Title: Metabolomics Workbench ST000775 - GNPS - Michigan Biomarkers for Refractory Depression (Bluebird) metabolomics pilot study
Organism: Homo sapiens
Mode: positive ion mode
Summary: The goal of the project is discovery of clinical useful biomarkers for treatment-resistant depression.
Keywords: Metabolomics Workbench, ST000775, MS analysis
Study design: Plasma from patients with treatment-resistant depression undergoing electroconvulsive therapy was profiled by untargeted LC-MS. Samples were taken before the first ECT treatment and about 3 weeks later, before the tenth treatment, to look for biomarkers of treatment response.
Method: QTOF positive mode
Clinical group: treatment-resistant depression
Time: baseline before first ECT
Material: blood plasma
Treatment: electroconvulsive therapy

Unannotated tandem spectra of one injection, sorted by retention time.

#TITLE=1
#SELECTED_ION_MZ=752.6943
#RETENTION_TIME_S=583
Mass|Abundance
265.254|22
453.392|792
465.392|137
467.408|281
479.408|1000
481.423|224
493.423|477
495.441|49
507.437|275
509.453|98
521.453|81
535.468|235
537.483|55
549.485|188
551.496|22
563.500|602
565.518|32
577.515|599
591.532|71
735.640|33

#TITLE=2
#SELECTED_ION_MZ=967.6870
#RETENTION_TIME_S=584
Mass|Abundance
116.969|46
195.036|1000
415.357|20
430.380|22
431.380|28
621.468|20
621.492|44
622.486|76
648.515|40
950.742|24
950.788|42
967.680|500

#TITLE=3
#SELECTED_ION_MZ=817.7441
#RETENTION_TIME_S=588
Mass|Abundance
261.221|94
517.423|127
518.427|225
519.438|247
520.443|416
521.454|612
522.458|1000
524.473|111
543.439|208
544.442|406
545.454|163
546.457|313
571.468|154
572.473|381
573.484|139
574.488|331
576.504|159
599.499|148
600.504|387
602.519|99
782.668|116
800.680|550

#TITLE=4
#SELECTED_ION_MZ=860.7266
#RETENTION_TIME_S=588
Mass|Abundance
59.065|15
311.256|11
313.273|24
549.484|546
551.500|275
573.480|14
575.499|54
577.515|143
587.460|46
589.480|12
603.529|13
615.502|11
825.687|22
843.694|174
860.727|1000

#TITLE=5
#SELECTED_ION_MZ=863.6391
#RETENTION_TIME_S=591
Mass|Abundance
88.078|9
265.250|7
547.469|9
548.473|10
549.480|16
550.488|27
552.497|7
563.474|9
564.463|15
575.500|102
576.503|189
577.516|14
578.520|31
580.526|8
590.478|11
603.528|111
604.534|299
805.784|8
846.717|35
846.756|7
847.671|36
863.645|1000

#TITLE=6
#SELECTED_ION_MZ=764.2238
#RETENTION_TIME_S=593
Mass|Abundance
165.087|118
184.075|287
464.392|113
465.389|329
467.408|829
491.405|1000
491.421|314
493.419|426
493.451|87
519.445|517
523.430|120
523.483|239
547.489|122
575.496|669
577.517|566
579.489|126
579.528|609
603.528|96
623.507|131
728.668|141
729.662|283
764.228|109

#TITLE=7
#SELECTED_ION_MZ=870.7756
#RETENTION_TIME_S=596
Mass|Abundance
547.468|149
548.473|379
549.477|397
551.491|59
570.457|73
571.467|178
572.471|321
573.479|524
574.489|421
575.494|610
576.504|472
577.508|508
595.468|82
596.473|307
597.477|460
598.487|199
599.492|268
601.511|92
624.501|72
625.505|132
835.708|102
853.715|1000

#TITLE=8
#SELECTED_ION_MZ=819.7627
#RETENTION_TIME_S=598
Mass|Abundance
263.237|57
519.439|400
520.443|633
521.454|753
522.457|1000
523.468|126
524.474|220
545.454|429
546.458|748
547.470|416
548.472|723
549.485|55
550.490|106
573.485|359
574.488|732
575.501|271
576.503|602
601.517|252
602.519|672
784.684|90
802.695|383
817.086|61

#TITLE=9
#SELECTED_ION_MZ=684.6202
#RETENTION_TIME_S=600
Mass|Abundance
81.072|34
161.134|21
215.182|21
243.212|24
257.228|26
287.274|31
313.285|24
369.351|1000
387.364|37
649.588|174
684.623|883

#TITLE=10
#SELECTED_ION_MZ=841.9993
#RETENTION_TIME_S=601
Mass|Abundance
184.072|294
313.273|184
481.435|156
495.430|287
496.439|199
507.447|178
521.458|620
523.467|913
543.446|189
545.450|275
547.462|271
563.502|254
569.453|477
575.495|1000
577.515|281
597.484|208
603.526|599
783.541|194
783.572|277
784.596|150
807.676|152
825.693|290

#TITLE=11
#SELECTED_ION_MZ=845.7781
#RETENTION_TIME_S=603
Mass|Abundance
243.211|73
261.221|140
262.224|74
313.273|61
545.452|239
546.456|409
547.468|464
548.470|728
549.483|701
550.485|1000
571.468|369
572.471|656
573.483|380
574.486|677
575.499|82
576.502|185
599.498|342
600.502|710
602.518|138
810.698|178
828.707|702
843.017|68

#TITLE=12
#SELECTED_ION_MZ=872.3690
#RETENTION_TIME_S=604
Mass|Abundance
261.221|62
262.225|46
263.235|40
548.475|35
571.466|104
572.473|245
573.483|545
574.488|1000
575.494|810
576.503|807
577.506|413
597.483|219
598.487|586
599.493|509
600.502|530
601.506|333
602.516|60
603.518|33
836.713|48
837.714|86
854.725|371
855.727|558

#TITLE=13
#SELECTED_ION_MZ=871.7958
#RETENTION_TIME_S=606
Mass|Abundance
243.211|76
261.222|136
262.226|73
313.275|91
337.274|70
550.492|83
571.472|171
572.476|306
573.487|552
574.489|794
575.502|745
576.505|1000
577.520|114
578.522|212
597.487|538
598.490|858
599.504|220
600.506|441
602.522|76
836.720|189
854.729|927
868.956|82

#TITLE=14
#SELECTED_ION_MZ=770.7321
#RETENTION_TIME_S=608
Mass|Abundance
467.410|58
468.412|102
469.414|99
495.440|307
496.442|983
497.446|1000
523.469|128
524.473|597
525.477|664
551.497|74
552.503|265
553.507|471
580.533|54
581.540|111

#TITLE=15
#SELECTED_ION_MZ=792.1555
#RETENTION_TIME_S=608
Mass|Abundance
184.075|46
263.243|207
492.508|301
493.416|189
493.446|75
495.443|605
519.445|943
521.458|1000
521.482|136
523.467|155
547.478|968
549.486|557
575.503|864
603.508|42
773.630|47
773.655|236
774.764|591
775.673|95
775.684|237

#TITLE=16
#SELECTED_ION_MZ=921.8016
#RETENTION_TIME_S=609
Mass|Abundance
293.227|34
311.237|72
312.241|39
313.274|52
314.277|26
573.485|28
574.487|49
575.502|661
576.505|1000
599.500|74
600.505|134
602.521|35
622.489|57
623.502|123
624.505|254
626.521|29
647.500|137
648.505|333
650.519|50
886.731|26
904.744|344
918.804|39

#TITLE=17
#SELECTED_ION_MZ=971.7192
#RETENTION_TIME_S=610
Mass|Abundance
116.968|50
195.037|1000
623.505|76
624.505|130
625.516|136
626.522|248
649.514|39
650.524|68
672.514|21
697.516|30
698.517|67
954.757|111

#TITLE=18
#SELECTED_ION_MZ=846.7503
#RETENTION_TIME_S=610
Mass|Abundance
211.205|25
237.221|49
245.226|35
263.236|120
265.252|47
285.241|27
311.257|36
313.272|34
319.262|25
337.273|24
339.288|36
547.466|989
549.482|1000
573.482|889
575.497|961
577.512|47
601.513|851
603.529|205
811.711|87
829.721|464
844.032|80
846.745|585

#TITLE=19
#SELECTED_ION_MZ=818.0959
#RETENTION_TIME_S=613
Mass|Abundance
184.071|145
252.268|376
495.413|216
509.455|490
516.519|232
518.529|1000
519.446|123
521.450|437
523.473|312
537.469|100
537.501|193
545.450|340
546.557|245
547.467|164
551.500|253
551.531|152
565.524|141
573.497|284
601.521|277
603.533|132
760.576|267
800.792|122

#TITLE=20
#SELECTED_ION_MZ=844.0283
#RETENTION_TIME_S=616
Mass|Abundance
163.147|188
184.072|218
250.254|155
509.455|961
521.463|256
523.468|425
535.462|735
535.487|206
537.480|401
544.539|452
545.459|294
546.557|180
547.480|295
549.479|1000
563.504|968
571.451|323
573.472|402
577.521|202
599.494|269
605.545|172
786.596|196
827.691|483

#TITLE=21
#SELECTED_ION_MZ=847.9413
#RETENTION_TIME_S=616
Mass|Abundance
261.221|54
263.237|50
313.274|70
524.474|45
547.471|394
548.473|639
549.485|648
550.487|923
551.500|310
552.505|512
573.485|652
574.488|1000
575.500|460
576.503|783
577.515|72
578.520|139
601.516|281
602.520|640
604.536|64
812.716|113
830.727|409
845.026|68

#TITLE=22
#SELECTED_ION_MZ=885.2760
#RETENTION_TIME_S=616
Mass|Abundance
548.473|184
549.487|231
550.486|255
552.503|203
563.498|1000
564.506|406
573.485|249
574.487|288
575.500|339
576.503|347
580.824|348
581.830|260
589.516|218
599.499|213
602.526|220
611.497|220
612.883|232
866.827|413
867.735|287
867.829|201
868.747|201
885.282|828

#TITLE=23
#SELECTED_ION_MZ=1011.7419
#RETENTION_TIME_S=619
Mass|Abundance
116.968|39
195.036|1000
928.740|21
929.715|20
929.750|110
1011.749|940

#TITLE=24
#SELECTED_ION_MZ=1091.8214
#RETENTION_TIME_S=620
Mass|Abundance
116.967|34
195.036|149
237.083|1000
823.754|56
877.742|27
927.714|41
927.762|24
1074.682|44
1074.744|36

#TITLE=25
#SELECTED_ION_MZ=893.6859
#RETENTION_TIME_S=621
Mass|Abundance
88.077|268
523.471|79
549.491|82
550.492|70
551.500|46
575.500|51
576.493|46
576.511|50
577.518|503
578.519|833
580.536|46
605.546|100
606.549|171
620.534|62
822.739|73
827.708|65
828.649|48
858.687|41
858.716|64
876.746|129
890.834|50
893.682|1000

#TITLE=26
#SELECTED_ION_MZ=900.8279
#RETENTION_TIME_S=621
Mass|Abundance
339.288|55
340.292|57
575.498|112
576.503|260
577.510|376
578.519|400
579.522|396
598.488|55
599.498|267
600.504|679
601.509|929
602.519|605
603.524|791
604.534|333
605.538|362
625.515|83
626.518|331
627.523|441
629.536|59
865.750|127
883.760|1000
897.894|57

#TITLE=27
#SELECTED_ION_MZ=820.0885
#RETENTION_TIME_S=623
Mass|Abundance
95.088|40
252.268|132
520.556|63
521.464|776
523.470|597
546.449|32
547.463|959
549.486|767
573.492|199
575.506|1000
577.521|216
802.783|274

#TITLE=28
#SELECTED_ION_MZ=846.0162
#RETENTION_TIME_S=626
Mass|Abundance
184.075|225
369.344|169
369.363|174
523.471|332
546.456|75
546.561|280
547.467|551
548.481|140
549.484|885
550.490|159
550.517|156
551.495|378
573.480|1000
574.482|169
575.505|762
577.541|192
600.500|72
601.514|365
787.598|575
787.649|112
828.716|237
829.741|230

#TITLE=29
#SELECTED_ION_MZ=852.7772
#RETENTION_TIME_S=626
Mass|Abundance
549.479|15
550.489|55
551.491|113
552.495|161
553.500|128
554.510|64
555.511|40
575.501|15
576.503|63
577.507|169
578.509|253
579.513|212
580.525|74
581.527|45
604.538|7
605.538|22
606.542|29
607.543|20
835.749|10
852.776|1000

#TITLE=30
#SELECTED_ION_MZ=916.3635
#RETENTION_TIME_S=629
Mass|Abundance
59.064|81
610.870|108
611.875|1000
612.882|919
613.888|370
614.890|44

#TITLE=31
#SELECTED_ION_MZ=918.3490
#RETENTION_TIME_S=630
Mass|Abundance
611.883|24
612.881|186
613.886|1000
614.893|185
918.343|778

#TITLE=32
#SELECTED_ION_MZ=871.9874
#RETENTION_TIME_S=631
Mass|Abundance
313.268|113
549.485|157
550.477|135
561.487|91
563.497|1000
565.518|507
572.466|109
572.574|172
573.480|131
575.500|933
576.505|204
577.515|952
589.477|101
589.513|945
591.531|464
597.485|94
598.491|99
599.498|236
601.511|179
603.528|767
854.715|180
855.758|150

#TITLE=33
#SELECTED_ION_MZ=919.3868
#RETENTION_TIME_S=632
Mass|Abundance
601.516|21
612.884|51
613.889|573
614.893|1000
615.897|74

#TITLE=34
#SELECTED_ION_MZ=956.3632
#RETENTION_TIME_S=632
Mass|Abundance
59.063|96
100.114|58
339.290|25
577.520|80
601.511|29
602.518|19
603.505|24
603.529|81
603.546|36
605.547|112
627.517|20
649.513|38
651.531|87
655.543|30
657.524|15
673.460|15
677.554|28
938.770|18
939.746|24
939.802|57
950.772|24
956.355|1000

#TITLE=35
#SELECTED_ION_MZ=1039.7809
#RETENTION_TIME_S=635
Mass|Abundance
116.970|35
195.037|749
578.515|27
855.727|19
857.733|36
877.797|48
881.749|224
957.780|86
986.734|24
986.785|31
1039.768|1000

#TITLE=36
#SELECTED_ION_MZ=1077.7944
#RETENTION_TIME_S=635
Mass|Abundance
116.970|44
195.037|780
603.518|24
850.771|32
851.779|40
855.745|35
881.740|21
882.757|80
883.755|460
1077.794|1000

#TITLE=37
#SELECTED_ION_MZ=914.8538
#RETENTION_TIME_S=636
Mass|Abundance
289.251|43
339.290|47
563.503|35
565.522|37
577.513|128
589.513|166
591.529|376
599.498|90
601.512|460
603.526|186
613.520|56
615.531|1000
617.543|664
627.531|414
629.548|96
632.636|40
641.546|216
856.756|36
879.766|38
896.863|137
896.897|75
897.786|359

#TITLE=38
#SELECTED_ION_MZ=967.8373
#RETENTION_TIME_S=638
Mass|Abundance
59.063|59
882.754|240
907.721|7
967.832|1000

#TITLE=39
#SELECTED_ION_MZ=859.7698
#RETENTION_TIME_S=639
Mass|Abundance
265.256|10
313.271|9
529.493|7
561.510|9
575.498|19
577.515|344
578.520|10
579.524|7
579.549|8
603.532|201
841.762|17
842.766|7
856.737|28
859.765|1000

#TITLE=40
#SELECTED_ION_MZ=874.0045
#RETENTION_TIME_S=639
Mass|Abundance
314.270|57
550.497|50
551.500|50
552.499|126
573.490|224
574.490|418
574.583|52
575.498|1000
576.504|808
577.516|764
578.503|52
578.522|243
599.502|85
599.525|90
600.506|711
601.513|741
602.501|40
602.523|125
603.514|40
603.544|79
856.736|518
856.831|267

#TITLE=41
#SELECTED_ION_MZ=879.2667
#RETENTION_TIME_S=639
Mass|Abundance
265.253|21
576.502|56
577.515|319
578.519|900
579.523|1000
580.528|174
581.536|56
603.531|134
604.535|535
605.539|697
606.542|111
861.776|41

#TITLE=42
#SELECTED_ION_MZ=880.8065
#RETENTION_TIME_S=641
Mass|Abundance
577.513|30
578.514|102
579.522|223
580.525|264
581.527|171
582.540|16
583.548|8
603.526|5
604.534|37
605.538|119
606.541|171
607.544|120
863.780|16
877.973|7
880.808|1000

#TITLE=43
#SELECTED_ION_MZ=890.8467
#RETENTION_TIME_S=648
Mass|Abundance
265.252|24
575.501|25
577.517|269
589.517|204
591.531|1000
593.547|124
603.532|688
605.547|110
617.548|323
873.784|60
887.952|21

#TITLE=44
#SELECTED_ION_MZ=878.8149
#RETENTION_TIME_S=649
Mass|Abundance
239.237|36
265.252|53
267.268|29
313.273|22
341.304|23
551.500|123
575.665|29
577.513|1000
578.523|47
579.528|945
591.529|20
603.606|31
604.532|22
605.544|999
607.553|32
861.782|87
875.986|69
878.806|612

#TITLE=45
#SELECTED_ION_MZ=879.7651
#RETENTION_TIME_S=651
Mass|Abundance
239.237|27
265.252|38
267.267|23
551.499|31
552.503|53
577.513|735
578.516|947
579.528|724
580.531|881
604.602|28
605.545|752
606.548|1000
608.561|33
862.786|81
876.984|69

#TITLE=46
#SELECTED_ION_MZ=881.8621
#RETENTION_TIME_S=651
Mass|Abundance
551.498|54
552.501|105
577.512|127
578.518|478
579.523|912
580.528|1000
581.537|761
582.540|577
605.546|100
606.550|450
607.554|918
608.558|899
864.794|42
878.982|35

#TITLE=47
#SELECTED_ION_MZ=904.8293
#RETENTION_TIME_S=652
Mass|Abundance
265.253|61
267.268|20
339.289|31
341.305|28
575.500|53
577.514|347
579.530|30
601.596|22
603.529|768
605.544|1000
606.583|33
606.951|26
607.159|75
607.557|241
631.561|387
633.576|20
887.799|157
901.920|60
904.822|543

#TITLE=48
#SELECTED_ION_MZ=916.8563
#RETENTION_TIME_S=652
Mass|Abundance
264.269|39
575.499|152
577.514|99
589.515|60
591.531|106
593.551|75
601.516|130
603.530|703
605.543|152
607.562|48
614.617|48
615.533|228
617.546|1000
619.561|340
621.584|33
629.546|157
631.564|96
634.648|34
643.560|155
645.577|34
898.886|368
899.794|116

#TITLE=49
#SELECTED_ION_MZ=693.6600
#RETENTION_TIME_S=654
Mass|Abundance
147.117|24
161.133|28
369.351|776
370.354|1000

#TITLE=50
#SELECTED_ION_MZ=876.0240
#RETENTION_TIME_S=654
Mass|Abundance
265.251|26
575.497|383
576.502|654
577.515|1000
578.518|600
579.527|33
601.516|274
602.518|702
602.622|27
603.531|461
604.532|93
840.758|34
858.755|129
872.979|21

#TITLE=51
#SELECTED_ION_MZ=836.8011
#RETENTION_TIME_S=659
Mass|Abundance
537.520|568
551.501|68
563.537|1000
565.551|25
577.516|143
591.568|26
819.774|132
836.798|514

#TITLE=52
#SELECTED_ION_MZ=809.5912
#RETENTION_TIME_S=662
Mass|Abundance
184.074|57
321.210|101
369.350|421
370.355|25
381.228|112
749.570|1000
750.572|77
767.576|59
809.587|824

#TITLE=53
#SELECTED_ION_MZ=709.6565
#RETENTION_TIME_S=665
Mass|Abundance
59.063|370
195.044|11
410.392|10
412.408|8
692.526|21
700.934|21
707.365|12
709.654|1000

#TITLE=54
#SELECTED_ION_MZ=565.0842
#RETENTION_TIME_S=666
Mass|Abundance
116.969|29
195.035|261
268.952|32
310.995|45
329.004|117
353.047|39
371.053|1000
565.085|106

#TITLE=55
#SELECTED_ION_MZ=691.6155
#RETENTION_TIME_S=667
Mass|Abundance
135.118|23
147.115|23
161.134|22
215.175|21
259.243|26
369.350|891
370.353|1000
691.619|466

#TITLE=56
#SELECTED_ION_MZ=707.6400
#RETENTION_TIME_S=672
Mass|Abundance
59.063|302
184.076|48
195.037|32
211.196|10
383.355|18
454.972|20
513.401|11
592.568|11
630.535|35
647.630|30
707.642|1000

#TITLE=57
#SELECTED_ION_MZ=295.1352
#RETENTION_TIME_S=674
Mass|Abundance
116.969|528
134.979|61
152.990|28
195.036|1000
237.084|998
295.138|33

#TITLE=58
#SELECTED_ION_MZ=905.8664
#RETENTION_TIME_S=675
Mass|Abundance
59.064|73
576.504|23
577.515|41
578.517|89
603.531|233
604.533|564
605.547|479
606.550|1000
607.565|22
608.557|45
631.561|52
632.564|97
632.584|23
888.799|23
888.892|22

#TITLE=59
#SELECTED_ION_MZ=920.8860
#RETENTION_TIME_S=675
Mass|Abundance
59.064|42
521.454|60
535.463|38
549.483|210
551.500|158
563.500|121
577.514|516
579.537|79
591.526|140
605.548|282
607.559|150
619.562|630
621.576|932
633.578|205
635.595|66
647.596|1000
649.608|215
661.601|97
663.626|58
675.625|161
677.645|49
903.826|44

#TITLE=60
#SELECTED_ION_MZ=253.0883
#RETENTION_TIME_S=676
Mass|Abundance
59.064|433
88.938|27
114.953|24
116.969|770
134.979|65
152.988|24
195.036|1000
253.090|133

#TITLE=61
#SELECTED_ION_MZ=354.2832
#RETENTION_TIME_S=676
Mass|Abundance
55.057|10
57.074|29
59.052|88
59.069|21
87.046|41
87.057|13
101.095|18
103.076|425
119.065|10
145.128|22
148.891|22
163.138|66
175.132|266
195.036|28
196.039|13
232.988|69
233.994|21
319.240|24
319.254|48
337.224|25
354.286|1000

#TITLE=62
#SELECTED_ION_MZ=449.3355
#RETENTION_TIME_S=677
Mass|Abundance
59.063|758
195.035|189
253.084|37
254.087|55
286.252|39
359.205|66
388.976|91
449.338|1000

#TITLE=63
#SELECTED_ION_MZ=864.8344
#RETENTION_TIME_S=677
Mass|Abundance
563.533|219
564.501|24
565.548|896
577.515|213
579.536|54
591.568|1000
593.577|48
605.551|47
619.598|27
647.629|30
806.557|68
847.806|128
